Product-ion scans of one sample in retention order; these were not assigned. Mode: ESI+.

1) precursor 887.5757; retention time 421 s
strong (>30%): 887.5748
weak (<5%): 885.5593 726.5213 725.5240 725.4370 717.4666 509.4532 388.2763 194.9836

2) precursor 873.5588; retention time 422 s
strong (>30%): 873.5598
medium (5-30%): 703.4506 194.9837
weak (<5%): 726.4241 725.4404 711.5063 704.4562 510.4483 509.4525 387.2635 369.2589 355.2395 198.9600 95.0516

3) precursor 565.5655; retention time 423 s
strong (>30%): 310.2990 282.2665
medium (5-30%): 327.3282 311.3014 309.3153 299.2939 284.2797 283.2698 281.2818
weak (<5%): 565.5641 328.3302 312.3047 300.2943

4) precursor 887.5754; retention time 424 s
strong (>30%): 887.5748
weak (<5%): 726.5176 725.5165 509.4509 388.2642 370.2547

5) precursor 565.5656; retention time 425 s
strong (>30%): 310.2994 282.2657
medium (5-30%): 328.3287 327.3266 311.3011 309.3146 299.2932 283.2704 281.2820
weak (<5%): 565.5657 312.3110 300.2997 284.2767

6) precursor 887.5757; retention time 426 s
strong (>30%): 887.5750
weak (<5%): 726.5198 725.5224

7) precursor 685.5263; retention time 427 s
strong (>30%): 510.4559 369.2544 299.2456
medium (5-30%): 370.2585 327.2416 300.2488 194.9844 183.0442 137.1072 127.0125 123.0896 109.0710 108.9994 95.0545

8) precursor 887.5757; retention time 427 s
strong (>30%): 887.5746
weak (<5%): 726.5269 725.5234

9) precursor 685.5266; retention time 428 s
strong (>30%): 369.2547 299.2458
medium (5-30%): 510.4585 370.2581 327.2434 300.2492 225.2021 183.0432 137.1078 127.0115 123.0889 109.0722 108.9991 95.0536

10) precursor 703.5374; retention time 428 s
strong (>30%): 369.2550 194.9833 145.0246
medium (5-30%): 387.2664 370.2590 299.2457 225.2036 207.1922 137.1066 127.0118 123.0896 111.0882 108.9994 95.0547

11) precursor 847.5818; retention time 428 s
strong (>30%): 369.2553 299.2457
medium (5-30%): 523.4671 387.2701 370.2589 327.2427 300.2492 297.2308 225.2032 201.0562 183.0453 137.1066 127.0116 108.9982

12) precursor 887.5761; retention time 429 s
strong (>30%): 887.5753
weak (<5%): 726.5264 725.5202

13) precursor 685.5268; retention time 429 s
strong (>30%): 510.4562 370.2569 369.2549 299.2458
medium (5-30%): 511.4581 509.4499 327.2417 300.2492 194.9825 127.0130 123.0888 109.0718 108.9996 95.0536

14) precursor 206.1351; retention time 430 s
strong (>30%): 105.0401
medium (5-30%): 124.0591 103.0243 79.0208
weak (<5%): 150.0425 106.0431

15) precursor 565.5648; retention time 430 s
strong (>30%): 310.2997 282.2661
medium (5-30%): 327.3262 311.3018 309.3153 300.2948 299.2938 283.2695 281.2832
weak (<5%): 565.5650 328.3320 312.3064 284.2728

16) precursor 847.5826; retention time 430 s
strong (>30%): 369.2556 299.2460
medium (5-30%): 425.2840 407.2713 387.2658 370.2589 327.2418 300.2470 297.2315 225.2054 201.0549 183.0436 127.0112 108.9989

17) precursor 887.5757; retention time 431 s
strong (>30%): 887.5755
weak (<5%): 726.5261 725.5177 370.2568

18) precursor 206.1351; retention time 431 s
strong (>30%): 105.0401
medium (5-30%): 103.0248 79.0209
weak (<5%): 124.0595 106.0439 77.0044

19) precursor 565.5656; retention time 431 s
strong (>30%): 310.2990 282.2663
medium (5-30%): 327.3271 311.3012 309.3143 299.2935 283.2701 281.2820
weak (<5%): 565.5615 328.3290 312.3085 300.2981

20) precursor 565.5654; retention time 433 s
strong (>30%): 310.2991 282.2662
medium (5-30%): 327.3257 311.3013 309.3149 300.2973 299.2929 283.2700 281.2818
weak (<5%): 565.5644 328.3299 312.3048 284.2767

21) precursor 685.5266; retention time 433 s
strong (>30%): 510.4568 369.2542 299.2457
medium (5-30%): 511.4592 370.2587 327.2439 300.2511 194.9827 137.1061 123.0896 109.0718 109.0000 97.0698 95.0541

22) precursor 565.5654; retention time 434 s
strong (>30%): 310.2993 282.2662
medium (5-30%): 327.3259 311.3030 309.3150 299.2926 283.2697 281.2817
weak (<5%): 565.5668 328.3286 312.3063 300.2964 284.2746

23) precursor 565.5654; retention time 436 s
strong (>30%): 310.2993 282.2661
medium (5-30%): 327.3267 311.3033 309.3157 299.2937 283.2685 281.2819
weak (<5%): 565.5671 328.3307 312.3052 300.2954 284.2775

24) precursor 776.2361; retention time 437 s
strong (>30%): 359.0193 356.0621 355.0606 299.0493 284.9960 223.0465
medium (5-30%): 429.0826 371.0926 361.0184 360.0201 357.0605 300.0495 281.0378 225.0261

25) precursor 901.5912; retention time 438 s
strong (>30%): 901.5917
weak (<5%): 740.5417 739.5369

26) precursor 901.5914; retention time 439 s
strong (>30%): 901.5905
weak (<5%): 740.5480 739.5314 369.2512

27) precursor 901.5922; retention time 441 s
strong (>30%): 901.5904
weak (<5%): 740.5365 739.5355

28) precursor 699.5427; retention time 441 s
strong (>30%): 509.4544 369.2557 313.2620 194.9833
medium (5-30%): 620.5187 510.4590 370.2581 314.2691 311.2834 299.2452 123.0892 109.0718 108.9988
weak (<5%): 207.1931

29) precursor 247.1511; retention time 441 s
strong (>30%): 124.0597
medium (5-30%): 165.0906 154.0501 148.0628 125.0614 120.0541
weak (<5%): 189.0927 149.0646 107.0309 103.0233 98.0289 83.0272

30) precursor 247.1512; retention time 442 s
strong (>30%): 124.0596
medium (5-30%): 165.0902 154.0484 148.0627 125.0632 120.0550 107.0307 98.0302
weak (<5%): 245.1114

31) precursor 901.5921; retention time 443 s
strong (>30%): 901.5906
weak (<5%): 899.6230 740.5457 739.5363

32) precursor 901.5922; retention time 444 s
strong (>30%): 901.5914
weak (<5%): 740.5465 739.5378 387.2672

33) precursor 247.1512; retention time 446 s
strong (>30%): 148.0625 124.0593
medium (5-30%): 165.0906 154.0508 125.0628 120.0529 83.0270 70.0301
weak (<5%): 189.0934 149.0663 107.0325 65.9983

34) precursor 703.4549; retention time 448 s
strong (>30%): 194.9832
medium (5-30%): 703.4554 510.4582 509.4540 195.9857
weak (<5%): 701.4221 663.4512 607.3893 551.3256 531.4338 511.4601 495.2652 355.0610 299.0482

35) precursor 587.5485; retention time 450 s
strong (>30%): 587.5477
medium (5-30%): 558.0119
weak (<5%): 585.4354 559.0167 475.9915 310.2923 308.2785 263.1281

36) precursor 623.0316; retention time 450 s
strong (>30%): 623.0322 558.0149 540.0043 477.9855
medium (5-30%): 541.0065 475.9891 457.9780 455.9829 415.9659 413.9701 393.9639 351.9509 331.9454 289.9312

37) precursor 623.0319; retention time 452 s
strong (>30%): 623.0311 558.0150 540.0040 477.9854
medium (5-30%): 541.0047 475.9891 457.9786 455.9827 415.9668 413.9704 393.9638 351.9507 331.9432 289.9305

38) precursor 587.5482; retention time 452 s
strong (>30%): 587.5471
medium (5-30%): 558.0148
weak (<5%): 586.0473 585.4359 585.2739 559.0218 475.9904 393.9601 310.2969 197.1090 123.0157

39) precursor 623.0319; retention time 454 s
strong (>30%): 623.0314 558.0151 540.0035 477.9846
medium (5-30%): 541.0062 475.9900 457.9780 455.9830 415.9656 413.9705 393.9628 351.9494 331.9436 289.9303

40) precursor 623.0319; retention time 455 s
strong (>30%): 623.0316 558.0150 540.0042 477.9861
medium (5-30%): 541.0068 475.9900 457.9786 455.9832 415.9664 413.9690 393.9634 351.9507 331.9444 289.9299

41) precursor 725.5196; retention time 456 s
strong (>30%): 725.5194
medium (5-30%): 685.4383 484.2899 483.2883 198.9540 194.9828
weak (<5%): 686.4437 607.3928 551.5054 551.3270 299.2449 284.2525 283.2516 255.2168

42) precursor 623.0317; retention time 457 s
strong (>30%): 623.0313 558.0150 540.0035 477.9853
medium (5-30%): 541.0062 475.9888 457.9783 455.9828 415.9658 413.9708 393.9637 351.9511 331.9440 289.9311

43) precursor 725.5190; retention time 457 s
strong (>30%): 725.5188
medium (5-30%): 484.2910 483.2886 198.9551
weak (<5%): 686.4391 685.4331 551.5034 495.2583 461.3097 299.2463 284.2525 283.2492 255.2195 194.9838

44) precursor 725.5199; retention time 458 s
strong (>30%): 725.5198
medium (5-30%): 484.2923 483.2891 198.9539
weak (<5%): 722.3981 686.4431 685.4412 648.5589 535.4690 485.2924 461.3066 300.2484 299.2486 194.9850

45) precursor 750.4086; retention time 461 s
strong (>30%): 711.3825 710.3875 709.3826
medium (5-30%): 712.3857 579.4618
weak (<5%): 713.3896 693.3446 580.4651 283.2509 194.9840

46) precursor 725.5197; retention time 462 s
strong (>30%): 725.5203
medium (5-30%): 685.4339 649.5583 648.5536 484.2929 483.2902 198.9549 194.9836
weak (<5%): 495.2630 370.3235 299.2456 284.2514 283.2490 216.9656

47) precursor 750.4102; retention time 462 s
strong (>30%): 711.3839 710.3853 709.3839
medium (5-30%): 712.3849
weak (<5%): 713.3891 695.3537 579.4606 283.2484 198.9553

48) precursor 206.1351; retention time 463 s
strong (>30%): 105.0402
medium (5-30%): 124.0585 106.0445 103.0245 79.0210
weak (<5%): 150.0437 148.0627 77.0039

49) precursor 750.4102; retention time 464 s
strong (>30%): 711.3832 710.3841 709.3815
medium (5-30%): 712.3843
weak (<5%): 750.4169 713.3843 693.3544 198.9552 194.9834 124.0586

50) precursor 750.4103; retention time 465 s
strong (>30%): 711.3827 710.3845 709.3824
medium (5-30%): 712.3842 124.0601
weak (<5%): 713.3848 693.3504 198.9557

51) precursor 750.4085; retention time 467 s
strong (>30%): 711.3822 710.3849 709.3824
medium (5-30%): 712.3837
weak (<5%): 713.3864 693.3517 124.0589

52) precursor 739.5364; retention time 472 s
strong (>30%): 739.5342
medium (5-30%): 662.5732 497.3038 484.2903 483.2907 198.9526 194.9826
weak (<5%): 737.4719 737.4255 551.4993 510.4523 509.4482 498.3020 100.9920

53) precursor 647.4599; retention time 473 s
strong (>30%): 647.4597
medium (5-30%): 608.4188 442.2877 441.2854 348.1738 347.1674 291.1016 147.0924
weak (<5%): 609.4199 591.4009 403.2325 385.2224 235.0359 189.1441

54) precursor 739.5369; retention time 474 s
strong (>30%): 739.5323
medium (5-30%): 737.3944 662.5651 509.4613 497.3044 483.2980 198.9542 194.9831
weak (<5%): 663.5825

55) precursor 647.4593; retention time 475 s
strong (>30%): 647.4604
medium (5-30%): 442.2923 441.2870 347.1679 291.1021 147.0927
weak (<5%): 608.4191 592.3970 591.3925 403.2340 385.2247 348.1729 292.1041 189.1438

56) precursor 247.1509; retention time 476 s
strong (>30%): 124.0599
medium (5-30%): 165.0921 154.0507 148.0622 125.0627 107.0305 83.0268
weak (<5%): 189.0916 98.0289 70.0315

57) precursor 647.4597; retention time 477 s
strong (>30%): 647.4595
medium (5-30%): 442.2872 441.2868 347.1679 291.1045 147.0928
weak (<5%): 608.4216 592.3961 591.3935 403.2336 385.2231 348.1725 292.1077 189.1420

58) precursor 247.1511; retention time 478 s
strong (>30%): 124.0597
medium (5-30%): 165.0917 148.0627 125.0627 120.0529 107.0307
weak (<5%): 154.0499 98.0304 83.0278

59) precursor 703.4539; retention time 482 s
strong (>30%): 194.9830
medium (5-30%): 703.4491 645.3702 510.4576 509.4509
weak (<5%): 701.4240 665.3622 535.4597 531.4383 355.0607 195.9868 176.9717 123.0890 73.0112

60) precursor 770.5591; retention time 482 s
strong (>30%): 770.5602 368.3446 340.3134 311.2836 283.2503
medium (5-30%): 646.5773 408.3394 380.3051 369.3490 341.3107 312.2877 284.2545
weak (<5%): 767.4823 198.9565

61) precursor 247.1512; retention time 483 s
strong (>30%): 124.0595
medium (5-30%): 165.0900 148.0619 125.0621 107.0303 83.0273
weak (<5%): 154.0486 149.0640 120.0524 103.0288 98.0294

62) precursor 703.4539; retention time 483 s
strong (>30%): 194.9831
medium (5-30%): 703.4506 510.4561 509.4551
weak (<5%): 701.4303 532.4381 475.2427 355.0587 284.9987 195.9865 123.0894 73.0123

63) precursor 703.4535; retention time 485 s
strong (>30%): 194.9829
medium (5-30%): 703.4551 510.4572 509.4515
weak (<5%): 549.4500 531.4377 461.2274 359.0153 355.0595 223.0465 195.9859 176.9752 111.0868 95.0587

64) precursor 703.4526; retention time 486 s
strong (>30%): 194.9830
medium (5-30%): 703.4501 510.4529 509.4572 355.0596 195.9852
weak (<5%): 701.5540 549.4550 461.2210 345.1439 211.1841 196.9871 109.0713 95.0500

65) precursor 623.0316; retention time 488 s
strong (>30%): 623.0318 558.0135 540.0031 477.9848
medium (5-30%): 541.0030 475.9893 455.9835 415.9658 413.9700 395.9600 393.9623 351.9497 331.9443 289.9283

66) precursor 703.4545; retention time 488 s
strong (>30%): 194.9830
medium (5-30%): 703.4565 531.4342 510.4553 509.4539 211.1875
weak (<5%): 535.4715 532.4319 495.2704 355.0583 299.0499 223.0512 195.9875 176.9710

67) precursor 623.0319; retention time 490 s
strong (>30%): 623.0317 558.0154 540.0034 477.9848
medium (5-30%): 541.0078 475.9883 457.9790 455.9822 415.9669 413.9708 393.9636 351.9522 331.9438 289.9304

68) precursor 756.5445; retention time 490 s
strong (>30%): 712.3835 677.5926 676.5825
medium (5-30%): 754.5488 753.5431 753.4698 713.3834 711.3884 678.5950 398.3572 370.3244 359.0208 299.0488 194.9814

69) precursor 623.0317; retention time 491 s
strong (>30%): 623.0324 558.0151 540.0049 477.9856
medium (5-30%): 541.0063 475.9898 457.9809 455.9817 415.9662 413.9707 393.9633 351.9505 331.9441 289.9319

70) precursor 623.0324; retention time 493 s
strong (>30%): 623.0320 558.0153 540.0035 477.9862
medium (5-30%): 541.0036 475.9897 457.9784 455.9824 415.9652 413.9709 393.9642 351.9512 331.9425 289.9290

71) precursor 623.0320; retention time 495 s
strong (>30%): 623.0327 540.0040 477.9863
medium (5-30%): 558.0145 541.0065 475.9867 457.9802 455.9833 415.9655 413.9707 393.9649 351.9521 331.9434 290.9147

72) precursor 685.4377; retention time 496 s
strong (>30%): 685.4377

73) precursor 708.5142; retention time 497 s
strong (>30%): 664.4577 663.4561 608.3966 607.3904 552.3314 551.3258 496.2661 495.2614
medium (5-30%): 665.4646 609.3958 553.3369 440.1979 439.1977 194.9829

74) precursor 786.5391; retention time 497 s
strong (>30%): 607.3907 551.3274 495.2625 124.0596 122.0689 105.0402
medium (5-30%): 664.4563 663.4568 608.3990 552.3359 496.2669 439.1948 311.2827 194.9831

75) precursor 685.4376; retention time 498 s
strong (>30%): 685.4373

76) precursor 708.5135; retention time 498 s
strong (>30%): 664.4595 663.4561 608.3951 607.3911 552.3299 551.3271 496.2661 495.2632
medium (5-30%): 665.4615 609.4013 553.3356 497.2697 439.1978 194.9842

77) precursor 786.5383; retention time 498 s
strong (>30%): 663.4563 607.3904 551.3281 495.2637 124.0600
medium (5-30%): 664.4629 609.3958 608.3950 552.3300 496.2643 439.2009 125.0632 122.0690 105.0406

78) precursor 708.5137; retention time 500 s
strong (>30%): 663.4554 608.3950 607.3917 552.3319 551.3276 495.2634
medium (5-30%): 665.4572 664.4575 609.3930 553.3339 497.2695 496.2659 439.1978
weak (<5%): 440.2052

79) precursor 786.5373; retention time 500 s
strong (>30%): 663.4535 607.3887 551.3262 495.2625 124.0598 122.0688
medium (5-30%): 664.4550 609.3966 608.3941 552.3307 496.2620 439.2007 125.0629 105.0400

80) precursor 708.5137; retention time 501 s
strong (>30%): 664.4584 663.4539 608.3926 607.3880 552.3288 551.3270 496.2659 495.2627
medium (5-30%): 609.3911 553.3334 497.2702 439.1990
weak (<5%): 665.4570 194.9822

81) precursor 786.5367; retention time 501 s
strong (>30%): 607.3904 551.3267 495.2632 124.0598
medium (5-30%): 664.4587 663.4543 608.3936 552.3309 496.2642 439.1968 125.0627 122.0691 105.0399
weak (<5%): 497.2715

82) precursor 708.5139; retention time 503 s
strong (>30%): 663.4562 608.3939 607.3895 552.3292 551.3262 496.2666 495.2633
medium (5-30%): 665.4584 664.4575 609.3926 553.3313 497.2676 440.2005 439.1996

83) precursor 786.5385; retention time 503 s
strong (>30%): 663.4554 607.3909 551.3271 495.2622 124.0595
medium (5-30%): 664.4589 609.3981 608.3931 552.3275 496.2666 439.1985 125.0609 122.0689 105.0399

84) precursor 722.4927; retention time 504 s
strong (>30%): 686.4397 685.4365
medium (5-30%): 663.4548 607.3897 552.3268 551.3260 495.2631
weak (<5%): 687.4425 664.4584 608.3945 496.2662 439.1984

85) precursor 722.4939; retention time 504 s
strong (>30%): 686.4412 685.4372
medium (5-30%): 663.4543 608.3928 607.3906 552.3297 551.3265 496.2660 495.2627
weak (<5%): 687.4401 664.4579 439.1963

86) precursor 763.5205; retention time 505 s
strong (>30%): 607.3908 551.3253 495.2601 101.0402
medium (5-30%): 664.4603 663.4497 608.3964 552.3355 496.2658 439.1982 102.0976 102.0421
weak (<5%): 664.3159

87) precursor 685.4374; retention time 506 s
strong (>30%): 685.4372

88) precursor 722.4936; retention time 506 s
strong (>30%): 686.4412 685.4373
medium (5-30%): 663.4548 608.3945 607.3906 552.3309 551.3276 495.2641
weak (<5%): 687.4468 664.4579 496.2657 439.1977

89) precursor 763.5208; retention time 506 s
strong (>30%): 551.3250 101.0405
medium (5-30%): 664.3136 663.4550 608.3938 607.3884 552.3275 496.2700 495.2603 439.2008 102.0971
weak (<5%): 664.4677 100.0452 98.0448

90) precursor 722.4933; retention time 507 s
strong (>30%): 686.4406 685.4370
medium (5-30%): 607.3909 551.3258 495.2625
weak (<5%): 687.4459 664.4575 663.4558 608.3934 552.3315 496.2659 439.1974

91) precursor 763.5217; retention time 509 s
strong (>30%): 101.0404
medium (5-30%): 607.3955 551.3284 496.2688 495.2624 102.0969 102.0453
weak (<5%): 664.3112 663.4562 608.3959 552.3291 474.1696 439.2023 100.0816

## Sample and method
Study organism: Skin microbe isolates
Mass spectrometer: impact HD
Extract: SPE HLB, 100% MeOH elution
Medium: TSB
Material: culture extract of skin isolate
Setting: human skin isolate
Title: Human Skin Microbiome Isolates
